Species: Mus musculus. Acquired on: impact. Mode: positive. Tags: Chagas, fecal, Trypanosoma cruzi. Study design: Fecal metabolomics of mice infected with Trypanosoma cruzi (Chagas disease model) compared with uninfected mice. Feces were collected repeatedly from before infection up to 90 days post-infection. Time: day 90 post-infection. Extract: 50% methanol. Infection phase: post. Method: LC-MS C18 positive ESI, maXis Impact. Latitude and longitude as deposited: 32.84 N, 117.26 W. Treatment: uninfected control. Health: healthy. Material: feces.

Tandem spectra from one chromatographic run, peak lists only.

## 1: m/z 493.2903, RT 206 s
466.2723 Th, 26
279.1378 Th, 52
265.0904 Th, 63
251.0747 Th, 17
237.1269 Th, 58
230.1606 Th, 18
229.2054 Th, 15
229.1583 Th, 100
215.1433 Th, 15
155.1222 Th, 33
136.0805 Th, 27
120.0847 Th, 15
86.1019 Th, 18
70.0707 Th, 23

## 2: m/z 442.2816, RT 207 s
426.2490 Th, 3
425.2459 Th, 9
294.2206 Th, 11
278.1977 Th, 3
277.1945 Th, 16
276.2102 Th, 12
223.1478 Th, 4
220.1368 Th, 7
207.1244 Th, 14
206.1213 Th, 100
205.1372 Th, 17
149.0642 Th, 4
107.0541 Th, 12
72.0869 Th, 5

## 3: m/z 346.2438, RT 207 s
275.1516 Th, 5
233.1539 Th, 31
215.1423 Th, 17
197.1329 Th, 5
188.1513 Th, 8
187.1483 Th, 100
169.1373 Th, 7
143.1228 Th, 10
142.1272 Th, 30
132.1061 Th, 20
101.0755 Th, 10
86.1018 Th, 69
84.0508 Th, 4
74.0657 Th, 13

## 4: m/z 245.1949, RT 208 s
179.1106 Th, 18
165.0952 Th, 17
161.1013 Th, 20
146.1224 Th, 33
138.1048 Th, 12
137.1008 Th, 66
133.1059 Th, 37
120.0928 Th, 14
119.0899 Th, 100
117.0754 Th, 12
105.0755 Th, 13
91.0598 Th, 40
86.1011 Th, 39
72.0871 Th, 30

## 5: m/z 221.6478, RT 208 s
206.1217 Th, 8
163.0624 Th, 9
162.0592 Th, 100
148.0434 Th, 6
144.0490 Th, 16
134.0648 Th, 13
116.0540 Th, 8
108.0573 Th, 2
107.0539 Th, 36

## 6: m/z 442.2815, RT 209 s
426.2493 Th, 2
425.2458 Th, 8
294.2204 Th, 11
278.1974 Th, 3
277.1946 Th, 16
276.2102 Th, 11
223.1477 Th, 4
220.1369 Th, 7
207.1244 Th, 14
206.1214 Th, 100
205.1373 Th, 18
149.0641 Th, 5
107.0541 Th, 12
72.0871 Th, 5

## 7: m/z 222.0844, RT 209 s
163.0622 Th, 7
162.0593 Th, 100
148.0437 Th, 5
144.0487 Th, 16
134.0644 Th, 11
116.0540 Th, 6
107.0540 Th, 8

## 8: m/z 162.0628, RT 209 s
162.0594 Th, 100
145.0534 Th, 2
144.0487 Th, 22
134.0641 Th, 7
129.0490 Th, 1
120.0483 Th, 6
117.0578 Th, 3
116.0543 Th, 49
107.0539 Th, 1
94.0700 Th, 2
92.0548 Th, 2
90.0482 Th, 1
89.0442 Th, 19

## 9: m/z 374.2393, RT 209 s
263.1445 Th, 6
243.1378 Th, 73
215.1428 Th, 38
198.1354 Th, 7
197.1323 Th, 53
157.1379 Th, 9
136.0796 Th, 11
132.1063 Th, 35
120.0858 Th, 24
116.0750 Th, 14
102.0598 Th, 16
87.1060 Th, 8
86.1020 Th, 100
84.0496 Th, 11

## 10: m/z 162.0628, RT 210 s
162.0595 Th, 100
144.0491 Th, 22
143.0768 Th, 3
134.0646 Th, 9
130.0704 Th, 5
129.0502 Th, 2
120.0489 Th, 8
117.0596 Th, 3
116.0545 Th, 61
105.0512 Th, 2
94.0705 Th, 2
92.0539 Th, 2
91.0597 Th, 2
89.0444 Th, 24

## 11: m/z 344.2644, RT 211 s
245.1896 Th, 16
230.1592 Th, 4
229.1582 Th, 33
213.1645 Th, 7
187.1482 Th, 7
186.1720 Th, 6
185.1688 Th, 61
183.1527 Th, 8
142.1269 Th, 4
132.1064 Th, 6
87.1053 Th, 5
86.1019 Th, 100
72.0869 Th, 25
70.0718 Th, 11

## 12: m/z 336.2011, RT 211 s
320.2015 Th, 16
223.1101 Th, 19
196.1024 Th, 12
177.1062 Th, 18
175.1265 Th, 10
166.0899 Th, 70
161.1124 Th, 15
156.0805 Th, 12
143.1239 Th, 10
121.0906 Th, 8
120.0851 Th, 100
110.0771 Th, 24
86.1019 Th, 74
70.0713 Th, 15

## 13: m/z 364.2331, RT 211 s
253.1207 Th, 23
237.1075 Th, 16
215.1410 Th, 18
203.1250 Th, 42
201.1267 Th, 20
171.1530 Th, 67
166.0902 Th, 56
158.1033 Th, 44
130.0913 Th, 25
129.1078 Th, 22
120.0858 Th, 100
110.0756 Th, 29
86.1018 Th, 72
72.0871 Th, 50

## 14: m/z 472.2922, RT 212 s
455.2569 Th, 16
324.2309 Th, 11
307.2061 Th, 17
306.2214 Th, 15
294.2206 Th, 11
277.1944 Th, 17
276.2103 Th, 11
237.1349 Th, 15
236.1317 Th, 100
235.1479 Th, 19
207.1251 Th, 14
206.1216 Th, 89
205.1374 Th, 16
137.0642 Th, 23

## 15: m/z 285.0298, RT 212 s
158.0130 Th, 3
157.0179 Th, 5
156.0159 Th, 100
153.0243 Th, 5
152.0208 Th, 48
132.0165 Th, 11
130.0212 Th, 14
120.0606 Th, 4
110.0652 Th, 10
109.0531 Th, 5
108.0495 Th, 99
93.0587 Th, 5
92.0550 Th, 68
86.0114 Th, 4

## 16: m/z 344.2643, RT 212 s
245.1889 Th, 7
237.1375 Th, 9
230.1611 Th, 7
229.1585 Th, 75
187.1493 Th, 7
185.1697 Th, 43
183.1550 Th, 7
132.1065 Th, 10
120.0853 Th, 15
110.0761 Th, 13
87.1046 Th, 7
86.1021 Th, 100
72.0863 Th, 13
70.0713 Th, 20

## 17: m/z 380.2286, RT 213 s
267.1375 Th, 5
253.1682 Th, 2
215.1429 Th, 3
188.1514 Th, 8
187.1482 Th, 100
169.1387 Th, 3
166.0902 Th, 7
143.1240 Th, 7
142.1271 Th, 17
120.0859 Th, 15
110.0755 Th, 4
101.0763 Th, 9
86.1021 Th, 24
74.0667 Th, 6

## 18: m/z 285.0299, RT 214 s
157.0187 Th, 5
156.0159 Th, 88
154.0178 Th, 4
153.0237 Th, 4
152.0213 Th, 46
132.0172 Th, 10
130.0211 Th, 10
120.0597 Th, 4
110.0652 Th, 9
109.0526 Th, 4
108.0495 Th, 100
93.0584 Th, 4
92.0550 Th, 69
65.0458 Th, 4

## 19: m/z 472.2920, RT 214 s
455.2563 Th, 16
324.2312 Th, 14
307.2056 Th, 14
306.2204 Th, 17
294.2212 Th, 13
277.1932 Th, 22
237.1351 Th, 17
236.1323 Th, 98
235.1475 Th, 18
207.1237 Th, 15
206.1221 Th, 100
205.1376 Th, 20
137.0651 Th, 25
86.1024 Th, 14

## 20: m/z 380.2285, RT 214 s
267.1372 Th, 24
249.1273 Th, 7
221.1303 Th, 9
215.1459 Th, 10
188.1515 Th, 12
187.1478 Th, 100
166.0900 Th, 41
142.1277 Th, 36
136.0811 Th, 18
120.0854 Th, 38
110.0770 Th, 15
101.0751 Th, 10
86.1020 Th, 53
74.0646 Th, 7

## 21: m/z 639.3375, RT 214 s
555.2823 Th, 18
470.2285 Th, 22
440.2201 Th, 34
341.1743 Th, 20
323.1633 Th, 54
313.1791 Th, 38
295.1686 Th, 80
293.1534 Th, 48
279.1377 Th, 23
265.1577 Th, 47
264.1469 Th, 21
263.1427 Th, 100
120.0856 Th, 35
116.0759 Th, 43

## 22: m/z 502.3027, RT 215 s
485.2684 Th, 10
324.2307 Th, 16
307.2054 Th, 19
306.2212 Th, 16
279.1371 Th, 15
253.1574 Th, 7
250.1471 Th, 8
237.1350 Th, 15
236.1320 Th, 100
235.1474 Th, 15
137.0644 Th, 19
120.0853 Th, 5
86.1021 Th, 9
72.0870 Th, 5

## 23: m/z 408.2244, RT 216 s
293.0853 Th, 13
278.1279 Th, 13
277.1218 Th, 48
231.1166 Th, 47
230.1312 Th, 13
215.1431 Th, 48
186.0961 Th, 15
183.1547 Th, 12
166.0907 Th, 60
136.0797 Th, 13
129.1080 Th, 14
120.0860 Th, 100
110.0768 Th, 26
86.1018 Th, 100

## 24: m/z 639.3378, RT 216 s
470.2303 Th, 22
440.2206 Th, 37
331.1895 Th, 19
323.1623 Th, 63
313.1772 Th, 32
296.1710 Th, 18
295.1685 Th, 84
293.1531 Th, 53
279.1378 Th, 29
265.1574 Th, 51
264.1461 Th, 21
263.1433 Th, 100
120.0856 Th, 30
116.0753 Th, 35

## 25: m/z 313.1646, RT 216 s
311.1490 Th, 5
166.0905 Th, 6
159.1020 Th, 4
149.0652 Th, 6
146.0647 Th, 7
135.0810 Th, 5
121.0863 Th, 6
120.0854 Th, 100
110.0764 Th, 15
107.0557 Th, 5
103.0586 Th, 9
91.0592 Th, 5
86.1024 Th, 11
84.0869 Th, 7

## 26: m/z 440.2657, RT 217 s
294.2206 Th, 29
277.1944 Th, 25
229.1586 Th, 9
207.1237 Th, 10
206.1213 Th, 60
205.1367 Th, 8
204.1057 Th, 42
203.1224 Th, 8
187.1487 Th, 9
148.0526 Th, 10
147.0487 Th, 100
120.0858 Th, 9
119.0539 Th, 9
72.0865 Th, 8

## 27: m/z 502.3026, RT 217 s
324.2310 Th, 21
307.2073 Th, 21
306.2220 Th, 16
279.1362 Th, 42
237.1351 Th, 16
236.1316 Th, 100
235.1500 Th, 12
197.1315 Th, 12
162.0602 Th, 24
137.0648 Th, 24
120.0859 Th, 20
110.0763 Th, 13
86.1019 Th, 32
70.0719 Th, 17

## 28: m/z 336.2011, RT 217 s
320.1912 Th, 14
302.1775 Th, 15
274.1841 Th, 10
274.1206 Th, 9
177.1125 Th, 10
176.1117 Th, 57
159.0939 Th, 10
158.0995 Th, 20
143.1224 Th, 31
136.0667 Th, 23
132.0843 Th, 11
120.0857 Th, 100
110.0753 Th, 10
86.1021 Th, 46

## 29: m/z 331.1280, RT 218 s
295.0959 Th, 6
259.1185 Th, 9
249.0951 Th, 5
170.0851 Th, 22
165.0588 Th, 9
162.0676 Th, 6
161.0641 Th, 33
152.0754 Th, 47
150.0685 Th, 8
149.0639 Th, 100
123.0485 Th, 36
121.0702 Th, 7
120.0848 Th, 8
86.1031 Th, 8

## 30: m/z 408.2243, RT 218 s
277.1230 Th, 38
249.1262 Th, 18
243.1369 Th, 20
231.1158 Th, 44
215.1436 Th, 77
197.1319 Th, 18
166.0904 Th, 68
136.0809 Th, 10
121.0889 Th, 11
120.0858 Th, 100
110.0764 Th, 20
102.0600 Th, 33
86.1018 Th, 78
84.0500 Th, 16

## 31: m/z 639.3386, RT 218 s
470.2307 Th, 26
440.2207 Th, 24
341.1738 Th, 34
331.1895 Th, 48
323.1634 Th, 50
313.1790 Th, 64
295.1685 Th, 64
293.1529 Th, 31
279.1375 Th, 33
265.1575 Th, 33
263.1426 Th, 100
218.1062 Th, 26
120.0855 Th, 25
116.0754 Th, 33

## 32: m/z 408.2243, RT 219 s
277.1220 Th, 29
243.1371 Th, 18
231.1165 Th, 35
216.1453 Th, 14
215.1429 Th, 74
197.1309 Th, 21
166.0901 Th, 63
136.0801 Th, 28
129.1063 Th, 17
120.0860 Th, 100
110.0767 Th, 22
102.0605 Th, 27
86.1020 Th, 83
84.0502 Th, 12

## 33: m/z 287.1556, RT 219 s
285.1643 Th, 6
285.1344 Th, 5
216.1347 Th, 8
215.1290 Th, 100
159.0949 Th, 6
158.0657 Th, 11
156.0159 Th, 30
135.0846 Th, 5
120.0866 Th, 16
110.0724 Th, 7
108.0491 Th, 24
105.0749 Th, 7
92.0546 Th, 14
86.1033 Th, 5

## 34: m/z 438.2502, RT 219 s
293.2069 Th, 8
292.2051 Th, 45
276.1836 Th, 4
275.1788 Th, 19
274.1945 Th, 4
221.1329 Th, 7
218.1210 Th, 4
205.1095 Th, 10
204.1058 Th, 68
203.1217 Th, 5
148.0517 Th, 11
147.0486 Th, 100
119.0539 Th, 8
86.1021 Th, 5

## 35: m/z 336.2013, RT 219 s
302.1772 Th, 3
205.1384 Th, 3
177.1057 Th, 27
143.1228 Th, 4
132.1064 Th, 3
121.0895 Th, 10
120.0854 Th, 100
110.0771 Th, 3
103.0607 Th, 2
86.1023 Th, 6

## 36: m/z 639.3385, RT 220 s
470.2311 Th, 27
440.2204 Th, 24
341.1742 Th, 35
331.1896 Th, 45
323.1633 Th, 51
313.1789 Th, 63
295.1684 Th, 69
293.1529 Th, 36
279.1372 Th, 32
265.1577 Th, 40
263.1425 Th, 100
236.1166 Th, 25
218.1060 Th, 29
116.0755 Th, 35

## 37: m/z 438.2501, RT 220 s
293.2084 Th, 7
292.2045 Th, 38
275.1789 Th, 20
274.1946 Th, 4
229.1576 Th, 6
221.1322 Th, 7
205.1090 Th, 10
204.1059 Th, 62
203.1223 Th, 6
148.0525 Th, 11
147.0485 Th, 100
120.0866 Th, 6
119.0537 Th, 9
86.1025 Th, 5

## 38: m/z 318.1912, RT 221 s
301.1575 Th, 5
170.0643 Th, 16
160.0993 Th, 7
160.0790 Th, 4
159.0966 Th, 100
158.1240 Th, 3
145.0868 Th, 3
144.0852 Th, 32
142.0706 Th, 7
133.0886 Th, 4
132.0851 Th, 35
130.0704 Th, 16
120.0854 Th, 7
86.1018 Th, 4

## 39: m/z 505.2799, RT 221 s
502.2924 Th, 13
279.1374 Th, 40
277.1206 Th, 13
263.1435 Th, 14
236.1322 Th, 26
230.1619 Th, 15
229.1584 Th, 100
215.1445 Th, 16
205.1017 Th, 26
185.1678 Th, 14
159.0962 Th, 22
120.0859 Th, 41
86.1016 Th, 27
70.0714 Th, 22

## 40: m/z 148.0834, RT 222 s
148.0813 Th, 66
146.0654 Th, 7
130.0697 Th, 68
120.0847 Th, 21
119.0693 Th, 6
118.0681 Th, 13
117.0630 Th, 12
106.0698 Th, 100
105.0494 Th, 8
104.0585 Th, 6
103.0591 Th, 52
95.0533 Th, 10
94.0707 Th, 14
91.0597 Th, 22

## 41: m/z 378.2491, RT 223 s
229.1584 Th, 8
221.1333 Th, 6
217.1405 Th, 18
187.1485 Th, 7
185.1688 Th, 64
176.1111 Th, 14
172.1188 Th, 18
166.0909 Th, 13
120.0857 Th, 64
110.0743 Th, 6
104.0582 Th, 6
87.1049 Th, 8
86.1017 Th, 100
72.0869 Th, 18

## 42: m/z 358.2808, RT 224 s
289.1671 Th, 13
245.1911 Th, 14
227.1786 Th, 7
199.1843 Th, 57
159.0961 Th, 5
147.1178 Th, 3
132.1068 Th, 4
130.0690 Th, 3
120.0859 Th, 7
116.0771 Th, 4
110.0760 Th, 6
87.1044 Th, 5
86.1022 Th, 100
69.0761 Th, 3

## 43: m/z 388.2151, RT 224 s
386.1890 Th, 21
372.1910 Th, 83
282.1597 Th, 18
278.9930 Th, 38
199.0744 Th, 20
194.0528 Th, 20
182.0521 Th, 18
147.1170 Th, 18
130.0925 Th, 19
120.0855 Th, 100
116.0742 Th, 43
110.0762 Th, 22
86.1008 Th, 27
70.0713 Th, 19

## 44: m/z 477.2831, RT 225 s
354.2299 Th, 3
264.1457 Th, 5
263.1425 Th, 30
216.1466 Th, 4
215.1434 Th, 26
188.1516 Th, 13
187.1483 Th, 100
143.1240 Th, 2
142.1274 Th, 4
121.0892 Th, 4
120.0855 Th, 39
116.0755 Th, 32
101.0759 Th, 4
86.1018 Th, 6

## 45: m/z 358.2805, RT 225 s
289.1626 Th, 7
245.1893 Th, 11
227.1782 Th, 5
223.1633 Th, 6
200.1866 Th, 6
199.1834 Th, 32
170.0632 Th, 6
132.1065 Th, 5
126.0982 Th, 5
120.0852 Th, 22
110.0762 Th, 10
86.1023 Th, 100
84.0871 Th, 7
70.0693 Th, 4

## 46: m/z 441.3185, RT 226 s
230.1614 Th, 13
229.1589 Th, 100
225.0964 Th, 18
215.1431 Th, 9
206.1213 Th, 9
204.1064 Th, 11
185.1700 Th, 22
183.1539 Th, 11
169.1381 Th, 10
147.0486 Th, 19
120.0858 Th, 33
98.0659 Th, 10
86.1017 Th, 30
70.0716 Th, 20

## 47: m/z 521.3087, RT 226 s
406.2355 Th, 12
264.1465 Th, 10
263.1423 Th, 61
259.1689 Th, 47
239.1433 Th, 22
232.1779 Th, 18
231.1741 Th, 100
229.1596 Th, 17
211.1482 Th, 44
120.0860 Th, 46
118.0913 Th, 98
116.0752 Th, 47
100.0807 Th, 15
86.1024 Th, 14

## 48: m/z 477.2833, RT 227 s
264.1457 Th, 6
263.1428 Th, 28
216.1456 Th, 3
215.1430 Th, 27
188.1510 Th, 11
187.1483 Th, 100
143.1225 Th, 3
142.1275 Th, 5
121.0888 Th, 4
120.0855 Th, 41
116.0756 Th, 33
101.0762 Th, 4
86.1020 Th, 7

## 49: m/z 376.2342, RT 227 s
279.1737 Th, 9
263.1430 Th, 50
229.1581 Th, 14
219.1527 Th, 11
217.1400 Th, 16
183.1541 Th, 5
172.1193 Th, 14
169.1365 Th, 5
121.0885 Th, 7
120.0857 Th, 100
104.0574 Th, 5
86.1024 Th, 15
72.0869 Th, 6
70.0711 Th, 17

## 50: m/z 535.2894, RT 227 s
273.1486 Th, 37
264.1462 Th, 12
263.1426 Th, 84
253.1587 Th, 29
246.1559 Th, 14
245.1533 Th, 100
243.1736 Th, 13
225.1637 Th, 45
159.0961 Th, 22
132.0703 Th, 57
130.0904 Th, 15
120.0856 Th, 53
116.0755 Th, 52
86.1019 Th, 19

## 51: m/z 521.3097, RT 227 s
406.2361 Th, 12
263.1432 Th, 64
259.1675 Th, 43
239.1439 Th, 24
232.1767 Th, 14
231.1737 Th, 96
229.1586 Th, 14
211.1479 Th, 48
159.0954 Th, 21
120.0857 Th, 52
118.0913 Th, 100
116.0757 Th, 47
100.0808 Th, 12
86.1022 Th, 18

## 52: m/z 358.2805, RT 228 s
246.1962 Th, 2
245.1891 Th, 17
227.1776 Th, 7
200.1863 Th, 3
199.1849 Th, 35
132.1063 Th, 6
120.0853 Th, 2
87.1052 Th, 6
86.1019 Th, 100
69.0778 Th, 2

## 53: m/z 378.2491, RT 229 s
279.1744 Th, 16
263.1417 Th, 14
229.1583 Th, 17
219.1532 Th, 8
217.1375 Th, 6
185.1685 Th, 37
180.1066 Th, 9
172.1189 Th, 6
166.0904 Th, 14
121.0890 Th, 11
120.0857 Th, 100
86.1017 Th, 38
72.0866 Th, 17
70.0705 Th, 6

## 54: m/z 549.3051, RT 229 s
288.1664 Th, 7
287.1637 Th, 38
267.1743 Th, 10
264.1449 Th, 11
263.1422 Th, 52
260.1711 Th, 12
259.1689 Th, 74
239.1791 Th, 27
147.0895 Th, 8
146.0858 Th, 100
120.0854 Th, 27
116.0753 Th, 33
100.0806 Th, 13
86.1014 Th, 7

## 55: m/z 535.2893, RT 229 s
273.1477 Th, 41
264.1459 Th, 13
263.1423 Th, 86
253.1584 Th, 27
246.1564 Th, 14
245.1528 Th, 100
243.1743 Th, 18
225.1633 Th, 43
187.1490 Th, 15
132.0705 Th, 56
130.0911 Th, 21
120.0855 Th, 58
116.0757 Th, 54
86.1018 Th, 18

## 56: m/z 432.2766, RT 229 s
279.0975 Th, 30
274.1311 Th, 20
273.1274 Th, 100
263.1420 Th, 43
255.1173 Th, 26
229.1623 Th, 19
215.1077 Th, 26
187.1121 Th, 30
159.0962 Th, 57
147.1188 Th, 27
143.1217 Th, 25
136.0797 Th, 72
120.0861 Th, 36
86.1021 Th, 71

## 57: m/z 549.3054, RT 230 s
287.1638 Th, 34
267.1744 Th, 8
264.1462 Th, 8
263.1425 Th, 46
260.1714 Th, 10
259.1688 Th, 69
239.1795 Th, 19
159.0963 Th, 7
147.0888 Th, 7
146.0860 Th, 100
120.0854 Th, 23
116.0754 Th, 32
100.0809 Th, 13
86.1023 Th, 7

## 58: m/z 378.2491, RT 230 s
263.1451 Th, 15
229.1578 Th, 42
185.1689 Th, 23
171.0676 Th, 10
170.0640 Th, 16
160.0993 Th, 15
159.0954 Th, 24
149.0650 Th, 10
132.0856 Th, 11
130.0677 Th, 12
120.0856 Th, 100
110.0751 Th, 16
86.1016 Th, 37
70.0712 Th, 16

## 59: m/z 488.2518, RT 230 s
243.1378 Th, 51
229.1597 Th, 17
227.1787 Th, 21
201.1280 Th, 16
199.1849 Th, 51
197.1316 Th, 19
166.0548 Th, 100
159.0961 Th, 33
145.0657 Th, 47
138.0592 Th, 18
132.1062 Th, 22
122.0644 Th, 16
120.0849 Th, 28
86.1027 Th, 76

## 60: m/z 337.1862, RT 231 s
183.0845 Th, 3
182.0847 Th, 21
180.0708 Th, 4
175.1166 Th, 3
166.0919 Th, 4
165.0794 Th, 10
164.0746 Th, 100
146.0650 Th, 6
136.0796 Th, 34
130.0694 Th, 3
124.0805 Th, 10
120.0855 Th, 6
110.0760 Th, 7
105.0750 Th, 3

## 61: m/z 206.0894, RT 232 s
147.0684 Th, 7
146.0647 Th, 100
132.0491 Th, 12
129.0559 Th, 2
128.0542 Th, 34
118.0693 Th, 3

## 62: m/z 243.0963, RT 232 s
217.0854 Th, 7
216.0803 Th, 67
200.0855 Th, 13
199.0733 Th, 8
198.0701 Th, 83
190.1025 Th, 6
173.0941 Th, 7
172.0911 Th, 100
170.0760 Th, 23
157.0679 Th, 5
145.0807 Th, 19
130.0705 Th, 12
118.0697 Th, 5
103.0593 Th, 4

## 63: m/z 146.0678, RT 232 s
146.0647 Th, 25
130.0463 Th, 7
129.0510 Th, 30
129.0273 Th, 5
128.0543 Th, 100
118.0709 Th, 6
117.0614 Th, 5
105.0501 Th, 7
91.0595 Th, 22

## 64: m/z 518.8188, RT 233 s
270.1475 Th, 22
260.2000 Th, 24
233.1674 Th, 20
231.1747 Th, 35
215.1427 Th, 26
212.1063 Th, 23
185.0967 Th, 21
184.1120 Th, 22
147.1176 Th, 28
140.0760 Th, 22
120.0862 Th, 100
116.0755 Th, 32
110.0762 Th, 24
86.1018 Th, 60

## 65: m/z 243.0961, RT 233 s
216.0807 Th, 76
200.0857 Th, 19
199.0730 Th, 9
198.0698 Th, 99
197.0864 Th, 4
182.0759 Th, 4
173.0947 Th, 9
172.0909 Th, 100
171.0780 Th, 7
170.0764 Th, 29
157.0684 Th, 7
145.0811 Th, 23
130.0684 Th, 13
103.0587 Th, 7

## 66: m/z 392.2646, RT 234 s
279.1732 Th, 9
245.0945 Th, 9
199.1841 Th, 47
188.0744 Th, 13
180.1060 Th, 18
170.0633 Th, 16
166.0907 Th, 12
159.0965 Th, 63
144.0855 Th, 13
132.0864 Th, 20
130.0705 Th, 20
120.0858 Th, 12
87.1051 Th, 9
86.1021 Th, 100

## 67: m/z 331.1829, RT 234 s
285.1862 Th, 17
273.1661 Th, 15
260.1576 Th, 22
259.1548 Th, 100
225.0946 Th, 15
157.1381 Th, 22
146.1231 Th, 19
145.1033 Th, 12
130.0701 Th, 14
120.0852 Th, 15
110.0773 Th, 37
107.0907 Th, 15
107.0552 Th, 15
86.1019 Th, 58

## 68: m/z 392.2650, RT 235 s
245.0930 Th, 13
199.1843 Th, 39
180.1073 Th, 23
170.0662 Th, 17
166.0888 Th, 12
160.0986 Th, 15
159.0957 Th, 74
144.0866 Th, 11
132.0869 Th, 17
130.0697 Th, 24
120.0855 Th, 22
119.0899 Th, 11
110.0766 Th, 14
86.1025 Th, 100

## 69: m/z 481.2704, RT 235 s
357.2495 Th, 21
356.2473 Th, 100
231.1620 Th, 24
201.1265 Th, 26
187.1490 Th, 40
180.1057 Th, 41
173.1321 Th, 65
156.0815 Th, 19
148.0790 Th, 20
126.0270 Th, 34
120.0854 Th, 44
110.0762 Th, 25
86.1019 Th, 41
85.0342 Th, 31

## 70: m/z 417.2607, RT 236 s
301.1557 Th, 23
267.1737 Th, 40
250.1480 Th, 35
237.1628 Th, 26
220.1376 Th, 47
188.0756 Th, 24
180.1063 Th, 32
171.1177 Th, 26
159.0963 Th, 100
143.1223 Th, 50
137.0651 Th, 39
127.0914 Th, 22
120.0852 Th, 26
86.1021 Th, 71

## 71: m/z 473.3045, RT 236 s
322.2169 Th, 27
263.1426 Th, 56
229.1581 Th, 55
229.1239 Th, 27
228.1375 Th, 23
215.1423 Th, 30
206.1212 Th, 69
201.1270 Th, 35
200.1429 Th, 100
187.1483 Th, 38
183.1177 Th, 29
155.1225 Th, 31
120.0859 Th, 49
86.1017 Th, 94

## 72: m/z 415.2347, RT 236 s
267.1740 Th, 54
251.1509 Th, 13
250.1473 Th, 82
238.1669 Th, 9
237.1635 Th, 61
221.1410 Th, 14
220.1368 Th, 100
179.0753 Th, 11
159.0962 Th, 11
149.0641 Th, 12
137.0639 Th, 73
120.0858 Th, 17
107.0539 Th, 27
86.1027 Th, 9

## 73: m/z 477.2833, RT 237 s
264.1454 Th, 12
263.1442 Th, 54
229.1576 Th, 9
215.1435 Th, 44
201.1279 Th, 12
188.1509 Th, 19
187.1477 Th, 100
185.1688 Th, 15
169.1374 Th, 11
120.0856 Th, 60
116.0751 Th, 32
101.0766 Th, 8
86.1021 Th, 26
70.0716 Th, 16

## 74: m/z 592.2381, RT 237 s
477.2534 Th, 18
476.2485 Th, 59
458.2382 Th, 24
352.2372 Th, 12
351.2350 Th, 48
343.1689 Th, 19
334.2280 Th, 18
333.2244 Th, 63
315.2149 Th, 14
227.1468 Th, 12
210.1404 Th, 15
209.1366 Th, 100
126.0267 Th, 16
120.0863 Th, 12

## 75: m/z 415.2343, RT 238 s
267.1736 Th, 48
251.1508 Th, 14
250.1473 Th, 86
238.1665 Th, 10
237.1633 Th, 57
221.1397 Th, 15
220.1371 Th, 100
179.0746 Th, 13
149.0643 Th, 14
143.1221 Th, 10
137.0645 Th, 82
107.0540 Th, 33
86.1019 Th, 10
72.0870 Th, 15

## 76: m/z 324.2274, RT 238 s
193.1246 Th, 18
175.1149 Th, 27
151.1158 Th, 20
151.0807 Th, 23
149.1013 Th, 32
147.1211 Th, 56
133.1057 Th, 100
132.1043 Th, 17
131.0905 Th, 29
119.0904 Th, 15
109.0691 Th, 17
105.0751 Th, 44
91.0607 Th, 25
86.1024 Th, 30

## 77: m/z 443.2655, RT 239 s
296.2092 Th, 7
295.2041 Th, 38
279.1843 Th, 5
278.1783 Th, 23
277.1924 Th, 9
207.1252 Th, 18
206.1212 Th, 100
173.1323 Th, 5
149.0627 Th, 5
136.0815 Th, 6
130.1278 Th, 22
120.0858 Th, 5
107.0540 Th, 18
86.1018 Th, 8

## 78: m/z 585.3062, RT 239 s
541.2690 Th, 9
323.1631 Th, 4
296.1722 Th, 5
295.1679 Th, 24
251.1422 Th, 6
181.1012 Th, 4
167.0573 Th, 9
166.0541 Th, 100
138.0595 Th, 11
126.0596 Th, 4
122.0653 Th, 8
120.0857 Th, 9
116.0753 Th, 5
86.1017 Th, 4

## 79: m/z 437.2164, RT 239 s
435.2448 Th, 28
434.2494 Th, 21
414.1277 Th, 23
287.1666 Th, 40
281.0121 Th, 29
245.1589 Th, 22
206.1223 Th, 30
201.1307 Th, 23
159.0959 Th, 24
130.0556 Th, 25
120.0854 Th, 100
116.0751 Th, 22
110.0755 Th, 40
93.0762 Th, 23

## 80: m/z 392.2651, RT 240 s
390.1869 Th, 9
377.2822 Th, 11
359.2728 Th, 13
318.1637 Th, 13
279.1717 Th, 19
233.1671 Th, 15
201.1292 Th, 9
199.1842 Th, 29
166.0894 Th, 11
121.1062 Th, 8
121.0894 Th, 11
120.0857 Th, 100
110.0755 Th, 9
86.1019 Th, 93

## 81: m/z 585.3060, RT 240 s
541.2651 Th, 9
302.9900 Th, 22
295.1676 Th, 23
281.0086 Th, 15
263.1435 Th, 5
251.1420 Th, 5
170.1213 Th, 4
167.0570 Th, 8
166.0540 Th, 100
138.0594 Th, 13
126.0597 Th, 4
122.0640 Th, 5
120.0855 Th, 9
116.0753 Th, 6

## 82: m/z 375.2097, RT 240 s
304.1841 Th, 17
303.1797 Th, 100
263.1424 Th, 15
245.1335 Th, 4
233.1668 Th, 4
137.0641 Th, 4
135.1201 Th, 5
135.0848 Th, 5
129.1070 Th, 18
120.0859 Th, 38
110.0750 Th, 5
86.1030 Th, 8
84.0868 Th, 4
72.0872 Th, 4

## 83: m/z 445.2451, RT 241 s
268.1770 Th, 13
267.1737 Th, 74
251.1502 Th, 17
250.1472 Th, 100
179.0745 Th, 12
138.0677 Th, 6
137.0640 Th, 62
72.0868 Th, 5

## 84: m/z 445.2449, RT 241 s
268.1768 Th, 12
267.1736 Th, 72
251.1503 Th, 17
250.1471 Th, 100
249.1628 Th, 2
179.0743 Th, 13
138.0675 Th, 6
137.0640 Th, 65
72.0868 Th, 6

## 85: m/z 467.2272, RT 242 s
465.2575 Th, 5
453.1906 Th, 4
452.1937 Th, 19
450.2986 Th, 5
450.1562 Th, 5
245.1064 Th, 4
244.0945 Th, 6
180.1060 Th, 4
157.0829 Th, 6
156.0807 Th, 100
120.0851 Th, 11
111.0787 Th, 4
110.0760 Th, 64
86.1016 Th, 9

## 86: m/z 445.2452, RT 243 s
268.1770 Th, 11
267.1739 Th, 67
251.1509 Th, 17
250.1476 Th, 100
179.0745 Th, 15
138.0675 Th, 8
137.0643 Th, 78
72.0872 Th, 9

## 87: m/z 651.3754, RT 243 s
500.2775 Th, 35
482.2679 Th, 37
452.2575 Th, 33
405.2049 Th, 32
387.1940 Th, 72
377.2094 Th, 40
369.1838 Th, 50
359.1995 Th, 100
341.1889 Th, 62
339.1734 Th, 38
311.1784 Th, 45
282.1371 Th, 39
264.1263 Th, 59
229.1585 Th, 30

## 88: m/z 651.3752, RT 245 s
500.2776 Th, 35
482.2670 Th, 42
452.2567 Th, 34
405.2048 Th, 33
387.1944 Th, 75
377.2101 Th, 42
369.1838 Th, 55
359.1995 Th, 100
341.1890 Th, 69
339.1733 Th, 43
311.1784 Th, 49
282.1367 Th, 46
264.1265 Th, 63
229.1585 Th, 32

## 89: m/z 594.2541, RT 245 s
480.2680 Th, 8
479.2677 Th, 31
478.2639 Th, 100
461.2560 Th, 21
460.2540 Th, 66
353.2504 Th, 21
352.1597 Th, 7
336.2429 Th, 20
335.2399 Th, 80
317.2297 Th, 14
253.1618 Th, 10
227.1466 Th, 15
208.0676 Th, 21
126.0267 Th, 18

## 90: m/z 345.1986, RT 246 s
274.1744 Th, 11
273.1702 Th, 100

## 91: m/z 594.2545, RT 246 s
480.2689 Th, 10
479.2660 Th, 30
478.2639 Th, 100
462.2610 Th, 9
461.2560 Th, 21
460.2530 Th, 63
353.2502 Th, 20
336.2438 Th, 21
335.2396 Th, 79
317.2285 Th, 11
253.1614 Th, 10
227.1463 Th, 14
208.0672 Th, 25
126.0265 Th, 20
